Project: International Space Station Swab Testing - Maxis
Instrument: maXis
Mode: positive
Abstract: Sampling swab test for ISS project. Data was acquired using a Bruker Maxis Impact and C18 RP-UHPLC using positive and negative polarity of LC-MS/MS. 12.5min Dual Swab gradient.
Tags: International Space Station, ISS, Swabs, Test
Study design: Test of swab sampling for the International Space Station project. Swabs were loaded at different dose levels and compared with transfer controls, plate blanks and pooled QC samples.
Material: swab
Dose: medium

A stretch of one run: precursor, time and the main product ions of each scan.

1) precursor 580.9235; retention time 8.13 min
BEGIN PEAKS
115.0766		0.52
117.0940		0.36
133.0889		0.48
157.1046		0.42
175.1366		0.66
180.9926		0.61
191.0359		0.26
233.1767		0.26
262.9970		0.52
313.2053		0.27
323.0769		0.36
331.2132		0.26
337.1100		1.00
365.1398		0.27
389.2496		0.39
397.3540		0.72
447.3013		0.62
505.3358		0.41
523.3518		0.29
563.3853		0.31
564.4060		0.27
579.3646		0.48
END PEAKS

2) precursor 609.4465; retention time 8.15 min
BEGIN PEAKS
133.1034		0.06
147.1196		0.07
157.1030		0.12
159.1191		0.17
161.1347		0.07
163.1139		0.06
171.1200		0.07
173.1349		0.09
175.1133		0.10
177.1297		0.07
199.1494		0.06
239.1800		0.06
253.1989		0.08
271.2093		0.06
299.2785		0.08
317.2884		0.07
383.3718		0.16
393.3581		1.00
394.3592		0.33
411.3679		0.98
412.3725		0.29
429.3800		0.15
END PEAKS

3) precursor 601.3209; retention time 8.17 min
BEGIN PEAKS
159.0204		0.02
177.0300		0.02
179.0702		0.14
213.0312		0.02
259.0382		0.19
260.0414		0.02
315.1012		0.47
316.1055		0.06
371.1277		0.02
427.1921		0.02
443.1888		0.05
445.2026		0.02
471.1826		0.11
472.1849		0.02
499.2517		0.14
500.2524		0.04
501.2643		0.05
527.2463		0.18
528.2501		0.05
545.2573		0.15
546.2622		0.04
601.3206		1.00
END PEAKS

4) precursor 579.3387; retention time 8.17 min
BEGIN PEAKS
145.0070		0.03
152.9971		0.06
162.9810		0.08
180.9917		0.53
181.9956		0.03
191.0133		0.03
199.0029		0.05
216.9928		0.12
219.0077		0.09
235.0032		0.32
237.0548		0.12
244.9879		0.21
262.9985		1.00
264.0026		0.08
275.0706		0.03
281.0100		0.03
291.0650		0.04
293.1174		0.03
319.0619		0.17
375.1251		0.05
393.1365		0.05
449.2014		0.06
END PEAKS

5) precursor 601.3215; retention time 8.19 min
BEGIN PEAKS
159.0203		0.02
177.0307		0.03
179.0702		0.17
213.0321		0.02
215.0482		0.02
259.0376		0.21
315.1013		0.49
316.1046		0.07
425.1770		0.02
427.1919		0.02
443.1874		0.05
445.2037		0.02
471.1827		0.11
472.1875		0.03
499.2520		0.16
500.2535		0.04
501.2668		0.05
527.2465		0.20
528.2494		0.05
545.2574		0.16
546.2598		0.05
601.3203		1.00
END PEAKS

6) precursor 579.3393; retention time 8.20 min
BEGIN PEAKS
152.9970		0.05
162.9809		0.09
180.9920		0.54
181.9954		0.03
199.0023		0.05
216.9922		0.12
219.0080		0.09
235.0028		0.35
236.0061		0.03
237.0550		0.09
244.9881		0.22
262.9984		1.00
264.0014		0.10
275.0719		0.03
281.0095		0.03
291.0685		0.04
293.1185		0.04
319.0618		0.15
337.0724		0.03
375.1259		0.06
393.1371		0.05
449.1989		0.06
END PEAKS

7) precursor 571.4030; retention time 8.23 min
BEGIN PEAKS
97.0657		0.10
115.0769		0.63
157.1209		0.04
175.1374		0.06
253.1395		0.04
261.1134		0.08
311.1865		0.07
313.2843		0.04
331.2152		0.08
337.1083		0.09
369.2253		0.08
387.2391		0.14
389.2561		0.06
429.2849		0.04
445.2868		0.04
485.3159		0.05
504.3328		0.05
505.3504		0.04
563.3895		0.05
568.4269		0.05
569.3339		0.04
569.4111		1.00
END PEAKS

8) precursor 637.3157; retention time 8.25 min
BEGIN PEAKS
147.1186		0.11
239.0493		0.06
337.0287		0.29
338.0308		0.04
393.0915		0.35
394.0954		0.07
469.1248		0.09
525.1885		0.41
526.1920		0.10
581.2516		1.00
582.2557		0.35
583.2537		0.08
634.4525		0.02
637.3154		0.31
END PEAKS

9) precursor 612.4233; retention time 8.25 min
BEGIN PEAKS
149.1341		0.01
159.1183		0.01
175.1504		0.01
180.9921		0.02
271.2122		0.01
283.2682		0.01
299.2756		0.01
317.1779		0.02
337.1121		0.02
393.3558		0.02
394.3575		0.01
411.3671		0.04
412.3735		0.02
413.3636		0.01
425.3520		0.01
561.2675		0.01
609.3504		0.01
609.4277		0.02
609.9163		0.01
610.3519		0.02
610.4026		0.01
612.4227		1.00
END PEAKS

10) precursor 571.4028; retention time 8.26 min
BEGIN PEAKS
97.0673		0.12
101.0260		0.05
115.0768		0.38
117.0901		0.07
175.0272		0.05
295.1561		0.05
309.0671		0.05
311.1902		0.09
329.1972		0.07
337.1082		0.11
365.1393		0.15
365.2058		0.05
369.2333		0.06
383.2097		0.12
387.2449		0.16
388.2366		0.05
389.2539		0.08
445.2894		0.06
568.3771		0.08
568.4166		0.07
568.8614		0.05
569.4136		1.00
END PEAKS

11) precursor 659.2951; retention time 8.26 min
BEGIN PEAKS
317.1805		0.03
337.1079		0.03
365.1356		0.03
496.4418		0.05
497.4402		0.02
498.4521		0.02
499.4326		0.02
545.2632		0.02
601.3201		0.10
657.4642		0.13
659.2985		1.00
END PEAKS

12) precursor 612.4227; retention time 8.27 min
BEGIN PEAKS
117.0934		0.01
159.1174		0.01
175.1372		0.01
295.1191		0.01
313.2003		0.01
317.1765		0.01
337.1051		0.01
383.3742		0.01
389.2616		0.01
393.3548		0.02
394.3572		0.01
411.3706		0.01
609.3525		0.01
609.4177		0.01
610.3597		0.01
612.4225		1.00
END PEAKS

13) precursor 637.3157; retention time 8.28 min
BEGIN PEAKS
91.0544		0.04
147.1198		0.06
189.1653		0.04
239.0478		0.06
239.1517		0.02
295.1099		0.04
325.1963		0.02
337.0282		0.38
337.1121		0.05
393.0911		0.42
394.0971		0.14
413.0581		0.03
469.1275		0.07
525.1869		0.39
526.1918		0.11
527.1871		0.03
581.2522		1.00
582.2599		0.38
583.2574		0.09
634.4390		0.06
635.4359		0.06
637.3146		0.33
END PEAKS

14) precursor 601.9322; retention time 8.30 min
BEGIN PEAKS
117.0924		0.15
175.1351		0.09
177.0303		0.08
179.0702		0.37
213.0321		0.06
259.0376		0.47
315.1015		1.00
316.1041		0.17
389.2569		0.09
427.1896		0.06
443.1883		0.10
447.2973		0.07
471.1823		0.23
499.2494		0.40
500.2538		0.12
501.2626		0.11
505.3412		0.08
527.2482		0.44
528.2496		0.09
545.2557		0.36
546.2603		0.11
563.3874		0.06
END PEAKS

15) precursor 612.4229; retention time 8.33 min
BEGIN PEAKS
117.0939		0.01
175.1351		0.01
233.1768		0.01
283.2659		0.01
389.2566		0.01
612.4222		1.00
END PEAKS

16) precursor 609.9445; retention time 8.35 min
BEGIN PEAKS
115.0771		0.31
117.0914		1.00
149.0612		0.32
175.1373		0.38
186.1262		0.42
209.0582		0.33
247.1705		0.31
293.1429		0.29
331.2131		0.43
337.1096		0.62
371.2508		0.45
389.2529		0.44
390.2584		0.30
411.3662		0.53
447.3021		0.94
487.3301		0.34
505.3445		0.72
551.2526		0.32
563.3851		0.29
606.9030		0.86
607.3251		0.30
607.4246		0.94
END PEAKS

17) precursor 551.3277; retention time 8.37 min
BEGIN PEAKS
313.2136		0.01
331.2206		0.02
337.1107		0.01
338.1076		0.01
347.1857		0.01
365.1389		0.01
393.2034		0.02
421.1819		0.02
449.2546		0.11
450.2661		0.03
451.2744		0.07
452.2778		0.01
477.2510		0.12
478.2633		0.03
479.2686		0.01
493.2547		0.02
495.2651		0.03
496.2735		0.02
519.3171		0.01
549.3097		0.07
549.3758		0.02
551.3275		1.00
END PEAKS

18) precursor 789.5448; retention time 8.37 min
BEGIN PEAKS
184.0722		0.01
309.2823		0.02
310.2828		0.01
311.2875		0.01
337.1093		0.02
338.1118		0.01
365.1417		0.01
471.3476		0.01
475.3280		0.01
476.3192		0.01
551.3257		0.01
787.4384		0.01
787.4805		0.01
787.5574		0.01
787.9419		0.01
789.5461		1.00
END PEAKS

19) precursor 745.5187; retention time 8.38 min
BEGIN PEAKS
310.2846		0.01
365.1391		0.01
429.3876		0.01
743.5464		0.01
745.5186		1.00
END PEAKS

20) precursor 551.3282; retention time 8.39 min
BEGIN PEAKS
97.0639		0.01
101.0599		0.01
175.0260		0.01
177.1648		0.01
261.1150		0.01
337.1042		0.02
355.0742		0.01
391.1909		0.01
421.1872		0.02
449.2571		0.09
450.2614		0.03
451.2710		0.06
452.2684		0.01
477.2539		0.11
478.2545		0.03
493.2494		0.01
495.2651		0.04
519.3141		0.02
548.3708		0.01
549.3129		0.03
549.3739		0.02
551.3284		1.00
END PEAKS

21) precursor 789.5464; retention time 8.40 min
BEGIN PEAKS
184.0779		0.01
337.1099		0.05
365.1414		0.01
475.3272		0.06
483.3747		0.01
551.3283		0.03
786.5215		0.01
786.5806		0.01
787.4511		0.02
787.5698		0.01
789.5475		1.00
END PEAKS

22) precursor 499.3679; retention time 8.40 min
BEGIN PEAKS
497.3377		0.04
497.3817		0.04
499.3667		1.00
END PEAKS

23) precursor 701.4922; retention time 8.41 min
BEGIN PEAKS
310.2878		0.01
701.4924		1.00
END PEAKS

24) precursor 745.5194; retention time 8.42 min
BEGIN PEAKS
261.1227		0.01
337.1104		0.02
365.1441		0.01
378.1305		0.01
411.3734		0.02
429.3811		0.02
557.3830		0.01
616.4293		0.01
664.0544		0.01
742.5137		0.01
743.4109		0.01
743.4631		0.01
743.5217		0.02
743.9142		0.01
745.5211		1.00
END PEAKS

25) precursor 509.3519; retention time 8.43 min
BEGIN PEAKS
133.0894		0.06
151.0775		0.07
164.9215		0.06
227.1278		0.07
337.1057		0.07
506.3033		0.08
507.2979		0.13
507.3428		0.18
509.3532		1.00
END PEAKS

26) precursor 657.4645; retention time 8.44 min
BEGIN PEAKS
310.2881		0.01
611.4179		0.01
657.4650		1.00
END PEAKS

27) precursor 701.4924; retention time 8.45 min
BEGIN PEAKS
80.9498		0.01
310.2859		0.01
337.1105		0.04
365.1408		0.03
698.3937		0.01
698.4867		0.01
699.3998		0.01
699.4994		0.02
699.9122		0.01
701.4926		1.00
END PEAKS

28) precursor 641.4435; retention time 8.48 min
BEGIN PEAKS
117.0919		0.01
175.1315		0.01
305.1624		0.01
337.1106		0.01
371.2419		0.01
621.4327		0.01
638.3922		0.01
639.4054		0.01
641.4436		1.00
END PEAKS

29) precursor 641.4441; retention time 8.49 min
BEGIN PEAKS
117.0929		0.01
621.4156		0.01
639.4469		0.01
641.4438		1.00
END PEAKS

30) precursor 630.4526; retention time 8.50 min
BEGIN PEAKS
81.0340		0.19
99.0816		0.18
117.0925		1.00
157.1242		0.17
175.1356		0.75
233.1778		0.29
255.1596		0.19
313.2028		0.48
331.2107		0.28
371.2462		0.25
389.2564		0.68
429.2904		0.16
447.2994		0.52
448.2999		0.24
487.3284		0.18
505.3404		0.44
506.3453		0.20
545.3735		0.17
563.3881		0.42
621.4278		0.36
627.4353		0.28
627.9269		0.15
END PEAKS

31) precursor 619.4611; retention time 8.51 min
BEGIN PEAKS
117.0926		0.06
125.9938		0.04
175.1349		0.05
269.9404		0.04
289.9463		0.06
290.9317		0.05
331.9583		0.09
333.9525		0.04
351.9656		0.08
353.9593		0.05
373.9671		0.04
393.9766		0.22
395.9714		0.05
413.9819		0.12
415.9780		0.13
455.9934		0.18
457.9916		0.06
476.0018		0.19
477.9968		0.40
540.0137		1.00
541.0150		0.10
558.0242		0.32
END PEAKS

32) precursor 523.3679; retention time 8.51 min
BEGIN PEAKS
95.0870		0.05
187.1504		0.03
209.0813		0.16
211.0967		0.30
212.1015		0.09
243.1240		0.05
245.1411		0.07
267.1245		0.04
309.2838		0.09
313.2764		0.19
314.2792		0.06
337.1111		0.05
521.2813		0.04
521.3530		0.44
523.3671		1.00
END PEAKS

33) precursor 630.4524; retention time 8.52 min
BEGIN PEAKS
115.0758		0.13
117.0923		1.00
157.1254		0.15
175.1348		0.58
233.1765		0.22
255.1591		0.21
313.2029		0.34
331.2134		0.31
371.2477		0.16
389.2547		0.69
429.2860		0.15
447.2979		0.60
448.2985		0.11
487.3322		0.12
503.3266		0.11
505.3432		0.46
506.3447		0.15
563.3815		0.34
564.3867		0.14
621.4261		0.21
622.4215		0.10
627.4322		0.22
END PEAKS

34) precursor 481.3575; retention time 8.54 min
BEGIN PEAKS
83.0873		0.04
97.1025		0.07
123.1227		0.04
125.0977		0.06
126.1007		0.05
151.0752		0.03
171.1033		0.07
189.1169		0.04
227.1295		0.09
365.1450		0.04
479.3283		0.03
481.3561		1.00
END PEAKS

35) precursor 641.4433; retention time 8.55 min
BEGIN PEAKS
337.1075		0.01
389.2575		0.01
447.2986		0.01
641.4429		1.00
END PEAKS

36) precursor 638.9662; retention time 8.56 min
BEGIN PEAKS
115.0783		0.48
117.0920		1.00
175.1346		0.52
186.1272		0.37
233.1757		0.28
255.1588		0.45
313.2016		0.78
325.2039		0.31
331.2112		0.30
337.1048		0.79
389.2558		0.87
447.2995		0.94
505.3424		0.57
545.3527		0.74
563.3806		0.88
621.4340		0.41
635.4307		0.45
636.4271		0.43
637.4036		0.79
637.4489		0.37
END PEAKS

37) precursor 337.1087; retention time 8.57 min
BEGIN PEAKS
83.0865		0.07
93.0710		0.11
95.0888		0.10
97.0656		0.05
97.1016		0.07
100.0778		0.03
121.1010		0.03
125.1321		0.03
135.1189		0.05
149.1345		0.07
184.1716		0.03
184.8909		0.05
294.3189		0.04
321.3200		0.03
335.1846		0.03
337.1083		1.00
END PEAKS

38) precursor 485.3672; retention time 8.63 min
BEGIN PEAKS
97.0997		0.01
123.0434		0.01
125.1000		0.01
135.0811		0.01
171.1029		0.01
377.2198		0.01
425.3532		0.01
467.3513		0.02
482.3482		0.01
483.3646		0.01
485.3666		1.00
END PEAKS

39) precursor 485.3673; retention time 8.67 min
BEGIN PEAKS
125.0953		0.06
244.8625		0.04
483.3750		0.08
485.3695		1.00
END PEAKS

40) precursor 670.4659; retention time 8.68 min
BEGIN PEAKS
175.1312		0.01
186.1239		0.01
447.2982		0.01
667.4512		0.01
667.5092		0.01
668.4677		0.01
668.5228		0.01
670.4659		1.00
END PEAKS

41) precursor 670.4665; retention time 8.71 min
BEGIN PEAKS
117.0926		0.01
175.1344		0.01
389.2574		0.01
447.3017		0.01
505.3411		0.01
670.4667		1.00
END PEAKS

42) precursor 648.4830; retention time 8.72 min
BEGIN PEAKS
87.0457		0.05
99.0818		0.04
108.0878		0.09
115.0771		0.06
117.0937		0.11
137.1086		0.03
157.1239		0.06
175.1347		0.11
233.1764		0.06
337.1099		1.00
338.1126		0.15
645.4894		0.02
END PEAKS

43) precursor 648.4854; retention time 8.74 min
BEGIN PEAKS
87.0457		0.09
99.0828		0.06
108.0873		0.11
115.0775		0.04
117.0937		0.12
137.1084		0.04
157.1253		0.04
175.1358		0.10
233.1762		0.04
337.1095		1.00
338.1128		0.14
645.4981		0.04
646.5030		0.02
END PEAKS

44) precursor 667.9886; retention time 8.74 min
BEGIN PEAKS
115.0755		0.19
117.0929		0.87
157.1045		0.36
175.1358		0.71
186.1250		0.24
233.1791		0.44
255.1650		0.20
313.2015		0.22
331.2178		0.38
337.1071		0.17
371.2434		0.26
389.2566		0.59
390.2654		0.17
429.2867		0.27
447.2940		0.42
448.3087		0.27
505.3487		0.36
563.3879		0.55
621.4268		0.21
665.4385		1.00
666.4281		0.45
END PEAKS

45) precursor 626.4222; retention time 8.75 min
BEGIN PEAKS
394.9814		0.03
478.9992		0.04
540.0154		0.03
541.0173		0.15
542.0147		0.03
559.0286		0.03
560.0338		0.02
603.4204		0.08
603.9196		0.05
604.4237		0.02
622.0425		0.02
623.0435		1.00
623.4168		0.02
624.0470		0.23
626.4217		0.97
END PEAKS

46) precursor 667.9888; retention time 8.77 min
BEGIN PEAKS
99.0821		0.15
115.0786		0.18
117.0931		1.00
157.1078		0.14
157.1239		0.16
170.1194		0.18
175.1356		0.37
233.1794		0.22
255.1620		0.14
313.2044		0.23
331.2139		0.25
337.1085		0.24
389.2554		0.41
390.2541		0.18
447.2963		0.36
505.3421		0.56
506.3515		0.13
563.3852		0.25
621.4318		0.41
665.4647		0.38
666.4090		0.16
END PEAKS

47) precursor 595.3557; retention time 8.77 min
BEGIN PEAKS
151.1115		0.01
261.1369		0.01
303.1726		0.01
337.1108		0.03
338.1179		0.01
465.2138		0.03
481.2119		0.01
483.2346		0.03
494.4274		0.02
495.4339		0.01
521.2850		0.01
537.2802		0.03
538.2838		0.01
539.2912		0.14
540.2930		0.05
592.4324		0.02
593.3369		0.11
593.4738		0.01
595.3547		1.00
END PEAKS

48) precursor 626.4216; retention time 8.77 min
BEGIN PEAKS
475.9980		0.02
478.0016		0.03
479.0020		0.03
540.0197		0.02
541.0150		0.08
559.0253		0.03
603.4239		0.05
603.9287		0.03
622.0366		0.03
623.0425		1.00
623.3927		0.02
624.0438		0.23
626.4211		0.54
END PEAKS

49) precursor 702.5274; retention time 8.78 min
BEGIN PEAKS
126.0950		0.05
138.0942		0.16
156.1059		0.17
171.1040		0.05
174.1147		0.10
337.1123		0.28
349.1882		0.06
365.1415		0.30
384.3862		0.05
522.4594		0.23
523.4612		0.12
540.4695		1.00
541.4731		0.30
542.4472		0.11
670.4646		0.13
670.9666		0.12
671.4683		0.06
699.4865		0.18
699.9884		0.09
700.4869		0.11
700.9886		0.05
702.5261		0.36
END PEAKS

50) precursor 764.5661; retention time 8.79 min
BEGIN PEAKS
136.0771		0.02
137.0613		0.06
142.0876		0.05
154.0885		0.26
155.0740		0.03
155.0917		0.02
172.0994		0.23
190.1100		0.11
337.1080		0.06
365.1413		0.03
412.4157		0.03
548.4764		0.03
566.4871		0.21
567.4925		0.09
584.4966		1.00
585.5015		0.43
586.5026		0.06
602.5071		0.18
603.5101		0.05
710.7795		0.02
761.5300		0.06
761.9892		0.04
END PEAKS

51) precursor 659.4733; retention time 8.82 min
BEGIN PEAKS
115.0770		1.00
117.0924		0.39
157.1239		0.12
173.1204		0.12
175.1351		0.26
233.1772		0.11
311.1885		0.18
313.2016		0.12
331.2133		0.10
387.2406		0.21
389.2566		0.27
390.2583		0.10
445.2794		0.12
446.2849		0.10
447.2989		0.28
503.3236		0.12
505.3456		0.17
561.3648		0.10
563.3824		0.21
621.4233		0.17
656.4461		0.10
657.5021		0.22
END PEAKS

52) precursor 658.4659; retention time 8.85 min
BEGIN PEAKS
115.0772		1.00
117.0928		0.26
157.0882		0.15
175.1333		0.13
213.1160		0.17
227.1308		0.21
233.1755		0.13
313.2035		0.12
383.2093		0.18
387.2412		0.27
389.2544		0.23
401.2182		0.21
445.2813		0.23
447.2987		0.18
469.3595		0.14
483.3716		0.12
503.3272		0.22
632.9384		0.12
640.4653		0.14
655.4381		0.67
655.9442		0.54
656.4432		0.24
END PEAKS

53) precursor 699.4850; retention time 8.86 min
BEGIN PEAKS
117.0925		0.01
175.1342		0.02
186.1241		0.01
229.0399		0.01
337.1078		0.04
338.1144		0.01
365.1398		0.01
447.2972		0.01
459.3329		0.01
505.3334		0.01
540.4701		0.02
541.4722		0.01
669.4553		0.01
679.4700		0.01
695.9656		0.01
696.1060		0.03
696.4396		0.03
696.7696		0.02
696.9649		0.01
697.1113		0.01
697.4650		0.02
699.4860		1.00
END PEAKS

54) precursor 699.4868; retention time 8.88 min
BEGIN PEAKS
117.0928		0.01
311.2984		0.01
337.1122		0.01
389.2581		0.01
447.2979		0.01
540.4662		0.01
563.3865		0.01
679.4669		0.01
696.1063		0.01
696.4387		0.02
696.7742		0.01
697.1042		0.01
697.4759		0.01
699.4852		1.00
END PEAKS

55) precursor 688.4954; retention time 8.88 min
BEGIN PEAKS
99.0815		0.29
117.0925		0.82
157.1047		0.30
175.1336		1.00
186.1255		0.18
233.1794		0.37
313.2032		0.32
331.2157		0.19
371.2456		0.20
389.2548		0.69
423.2054		0.24
447.2970		0.87
479.2683		0.41
497.2778		0.36
505.3395		0.59
563.3856		0.45
621.4260		0.51
679.4670		0.46
680.4713		0.19
685.4722		0.24
686.4601		0.70
686.9612		0.48
END PEAKS

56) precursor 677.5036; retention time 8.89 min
BEGIN PEAKS
87.0463		0.05
108.0873		0.08
115.0774		0.04
117.0924		0.09
157.1228		0.06
175.1348		0.11
233.1784		0.04
337.1092		0.47
338.1124		0.07
365.1401		1.00
366.1440		0.21
367.1493		0.03
673.9524		0.03
674.4528		0.03
674.4963		0.03
END PEAKS

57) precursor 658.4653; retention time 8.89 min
BEGIN PEAKS
115.0766		0.08
117.0908		0.03
213.1124		0.03
227.1281		0.02
282.2827		0.03
337.1039		0.03
387.2383		0.05
389.2570		0.04
445.2841		0.03
447.2939		0.02
503.3238		0.02
505.3445		0.02
563.3832		0.02
632.4401		0.08
632.9435		0.09
637.4017		0.03
638.6116		0.03
639.6141		0.02
655.4404		1.00
655.9424		0.79
656.4445		0.40
656.9440		0.15
END PEAKS

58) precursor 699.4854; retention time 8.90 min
BEGIN PEAKS
117.0916		0.01
175.1349		0.01
311.2968		0.01
337.1089		0.01
389.2556		0.01
447.3032		0.01
505.3422		0.01
563.3818		0.01
621.4225		0.01
699.4853		1.00
END PEAKS

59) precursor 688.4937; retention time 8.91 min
BEGIN PEAKS
115.0769		0.16
117.0923		0.82
157.1052		0.24
157.1237		0.17
175.1343		0.62
233.1772		0.44
255.1586		0.16
313.2029		0.24
331.2140		0.23
371.2461		0.16
389.2556		0.72
390.2585		0.18
447.2968		0.66
448.3044		0.22
505.3399		0.53
563.3824		0.43
564.3899		0.16
621.4265		0.45
622.4265		0.19
679.4686		0.43
686.4589		1.00
686.9617		0.72
END PEAKS

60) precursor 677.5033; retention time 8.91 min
BEGIN PEAKS
79.0671		0.04
87.0453		0.08
99.0821		0.08
101.0951		0.02
108.0865		0.10
115.0755		0.10
117.0926		0.24
137.1083		0.02
157.1244		0.09
166.1284		0.03
175.1346		0.16
176.1381		0.03
233.1760		0.09
291.2179		0.02
309.2299		0.03
337.1078		0.50
338.1117		0.08
365.1404		1.00
366.1438		0.21
367.2726		0.02
622.7315		0.02
675.4773		0.04
END PEAKS

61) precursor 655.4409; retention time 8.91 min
BEGIN PEAKS
87.0448		0.02
115.0771		0.02
227.1316		0.01
282.2863		0.02
300.2936		0.02
311.2969		0.04
312.2983		0.01
337.1083		0.11
338.1121		0.09
339.1084		0.03
563.3825		0.01
632.4352		0.04
632.9381		0.05
633.4335		0.03
637.7375		0.01
638.6103		0.01
652.0762		0.04
652.4075		0.07
652.7440		0.04
653.0823		0.02
653.4504		0.01
655.4405		1.00
END PEAKS

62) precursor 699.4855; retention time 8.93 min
BEGIN PEAKS
117.0917		0.01
389.2549		0.01
447.2995		0.01
505.3415		0.01
679.4672		0.01
699.4852		1.00
END PEAKS

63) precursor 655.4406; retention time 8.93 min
BEGIN PEAKS
87.0443		0.02
115.0793		0.02
133.0888		0.01
282.2794		0.02
300.2921		0.01
305.1601		0.01
311.2990		0.03
337.1071		0.11
338.1113		0.12
339.1149		0.04
603.4175		0.01
631.4180		0.01
632.4344		0.05
632.9396		0.07
633.4374		0.03
637.4027		0.01
638.6155		0.03
652.0829		0.03
652.4095		0.05
652.7433		0.03
653.4616		0.02
655.4396		1.00
END PEAKS
